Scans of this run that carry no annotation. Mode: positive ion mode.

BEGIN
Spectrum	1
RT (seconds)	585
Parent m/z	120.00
m/z	abundance
50.015	0.12
51.023	0.11
53.002	0.11
53.039	0.22
55.018	0.12
55.055	0.38
58.029	0.08
58.065	0.38
59.049	0.23
59.073	0.26
60.045	1.00
62.929	0.15
65.039	0.34
67.054	0.37
69.070	0.11
73.065	0.15
79.059	0.42
80.054	0.15
81.077	0.24
83.068	0.17
90.921	0.12
91.059	0.54
91.929	0.09
92.055	0.09
93.074	0.14
95.053	0.22
95.090	0.09
96.049	0.14
100.079	0.15
105.046	0.15
105.071	0.14
106.948	0.12
109.076	0.11
110.060	0.21
110.084	0.11
118.086	0.23
END

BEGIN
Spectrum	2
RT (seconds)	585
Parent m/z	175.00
m/z	abundance
51.023	0.41
53.039	0.44
55.018	0.24
55.054	0.41
59.049	0.25
65.039	0.75
67.054	0.66
69.070	0.27
71.049	0.29
72.044	0.43
77.041	0.31
79.059	0.82
81.077	0.72
83.057	0.25
83.093	0.29
91.059	1.00
93.074	0.63
95.053	0.68
95.090	0.52
97.068	0.39
105.046	0.31
105.071	0.59
107.050	0.23
107.087	0.64
109.065	0.60
109.101	0.28
111.080	0.25
115.054	0.23
119.085	0.37
120.081	0.26
121.065	0.23
121.101	0.34
123.080	0.45
138.993	0.23
148.076	0.30
153.139	0.34
END

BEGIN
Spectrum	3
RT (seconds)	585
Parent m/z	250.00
m/z	abundance
53.039	0.23
55.018	0.13
55.054	0.16
58.065	0.28
59.061	1.00
65.039	0.33
67.054	0.17
69.992	0.27
70.029	0.12
77.041	0.18
79.059	0.28
81.077	0.20
83.057	0.13
87.050	0.27
89.066	0.11
91.059	0.48
93.074	0.18
95.053	0.35
95.090	0.13
97.068	0.13
99.047	0.21
105.046	0.17
105.071	0.17
107.087	0.16
109.065	0.19
113.034	0.35
115.054	0.27
119.085	0.12
123.080	0.13
128.062	0.13
137.060	0.13
148.076	0.12
149.096	0.14
182.056	0.17
200.066	0.23
244.093	0.33
END

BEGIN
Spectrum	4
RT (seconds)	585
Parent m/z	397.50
m/z	abundance
59.061	1.00
79.059	0.04
87.050	0.04
89.066	0.33
91.059	0.05
133.086	0.31
177.112	0.11
371.227	0.04
END

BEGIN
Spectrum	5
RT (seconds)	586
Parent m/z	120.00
m/z	abundance
50.015	0.10
51.023	0.12
53.002	0.10
53.039	0.22
55.018	0.12
55.055	0.37
58.065	0.39
59.049	0.20
59.073	0.30
60.045	1.00
62.929	0.13
65.039	0.34
67.054	0.44
69.034	0.09
69.070	0.13
73.065	0.14
79.059	0.44
80.054	0.15
81.077	0.23
83.068	0.17
90.921	0.10
91.059	0.55
91.929	0.09
93.074	0.13
95.053	0.25
95.090	0.09
96.049	0.11
97.068	0.09
100.079	0.14
105.046	0.16
105.071	0.15
106.948	0.13
109.076	0.10
110.060	0.21
110.084	0.13
118.086	0.25
END

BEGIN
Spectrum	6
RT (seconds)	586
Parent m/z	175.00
m/z	abundance
51.023	0.43
53.039	0.41
55.018	0.25
55.054	0.44
59.049	0.28
62.929	0.31
65.039	0.77
67.054	0.66
69.070	0.26
71.049	0.31
72.044	0.39
77.041	0.28
79.059	0.76
81.077	0.71
83.057	0.26
83.093	0.29
91.059	1.00
93.074	0.64
95.053	0.66
95.090	0.54
97.068	0.34
105.046	0.28
105.071	0.48
107.050	0.24
107.087	0.63
109.065	0.54
109.101	0.27
115.054	0.22
118.086	0.23
119.085	0.38
120.081	0.27
121.101	0.31
123.080	0.43
138.993	0.36
148.076	0.26
153.138	0.38
END

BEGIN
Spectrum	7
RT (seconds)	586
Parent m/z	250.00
m/z	abundance
53.039	0.22
55.018	0.12
55.055	0.15
58.065	0.22
59.061	1.00
65.039	0.28
67.054	0.15
69.992	0.22
70.029	0.10
77.041	0.17
79.059	0.25
81.077	0.16
83.057	0.10
87.050	0.29
89.066	0.10
91.059	0.40
93.074	0.14
95.053	0.29
95.090	0.10
97.068	0.11
99.047	0.17
105.046	0.14
105.071	0.13
107.087	0.13
109.065	0.16
113.034	0.27
115.054	0.20
119.085	0.10
121.028	0.10
123.080	0.11
128.062	0.11
148.076	0.09
149.096	0.12
182.056	0.13
200.066	0.17
244.093	0.25
END

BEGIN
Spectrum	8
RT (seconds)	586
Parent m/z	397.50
m/z	abundance
59.061	1.00
79.059	0.04
87.050	0.04
89.066	0.28
91.059	0.05
133.086	0.27
177.112	0.09
371.227	0.04
END

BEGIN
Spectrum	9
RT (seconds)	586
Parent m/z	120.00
m/z	abundance
50.015	0.13
51.023	0.14
53.002	0.12
53.039	0.23
55.018	0.10
55.054	0.36
58.029	0.08
58.065	0.35
59.049	0.16
59.073	0.27
60.045	1.00
62.929	0.14
65.039	0.34
67.054	0.43
69.070	0.13
73.065	0.13
79.059	0.40
80.054	0.13
81.077	0.24
83.068	0.16
90.921	0.12
91.059	0.54
91.929	0.11
92.055	0.08
93.074	0.12
95.053	0.24
95.090	0.10
96.049	0.12
100.079	0.13
105.046	0.16
105.071	0.14
106.948	0.13
109.076	0.10
110.060	0.21
110.084	0.12
118.086	0.21
END

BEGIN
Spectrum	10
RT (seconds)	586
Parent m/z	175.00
m/z	abundance
51.023	0.41
53.039	0.45
55.018	0.26
55.054	0.45
59.049	0.27
65.039	0.69
67.054	0.67
69.070	0.25
71.049	0.30
72.044	0.32
77.041	0.27
79.059	0.80
81.077	0.76
83.057	0.23
83.093	0.25
91.059	1.00
93.074	0.66
95.053	0.65
95.090	0.59
97.068	0.34
105.046	0.27
105.071	0.58
107.050	0.25
107.087	0.67
109.065	0.58
109.101	0.29
111.080	0.24
115.054	0.24
119.085	0.39
120.081	0.28
121.065	0.22
121.101	0.31
123.080	0.49
138.993	0.28
148.076	0.28
153.138	0.40
END

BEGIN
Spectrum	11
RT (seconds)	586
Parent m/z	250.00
m/z	abundance
53.039	0.24
55.018	0.11
55.054	0.16
58.065	0.17
59.061	1.00
65.039	0.29
67.054	0.15
69.992	0.27
70.029	0.11
77.041	0.17
79.059	0.27
81.077	0.19
83.057	0.12
87.050	0.28
89.066	0.11
91.059	0.45
93.074	0.17
95.053	0.32
95.090	0.11
97.068	0.14
99.047	0.19
105.046	0.16
105.071	0.16
107.087	0.15
109.065	0.18
113.034	0.33
115.054	0.23
123.080	0.14
128.062	0.13
135.080	0.11
137.060	0.12
148.076	0.11
149.096	0.14
182.056	0.16
200.066	0.21
244.093	0.32
END

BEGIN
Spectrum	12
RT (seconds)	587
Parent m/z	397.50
m/z	abundance
59.061	1.00
79.059	0.04
87.050	0.04
89.066	0.20
91.059	0.05
133.086	0.19
177.112	0.07
END

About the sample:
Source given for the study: Air samples (PM2.5)
MS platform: Q Exactive HF-X
Study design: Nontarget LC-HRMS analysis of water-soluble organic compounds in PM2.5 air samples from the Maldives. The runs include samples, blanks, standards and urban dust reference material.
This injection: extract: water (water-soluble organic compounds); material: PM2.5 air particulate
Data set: MCOH LC-Orbitrap HRMS ESI+ WSOC Dataset
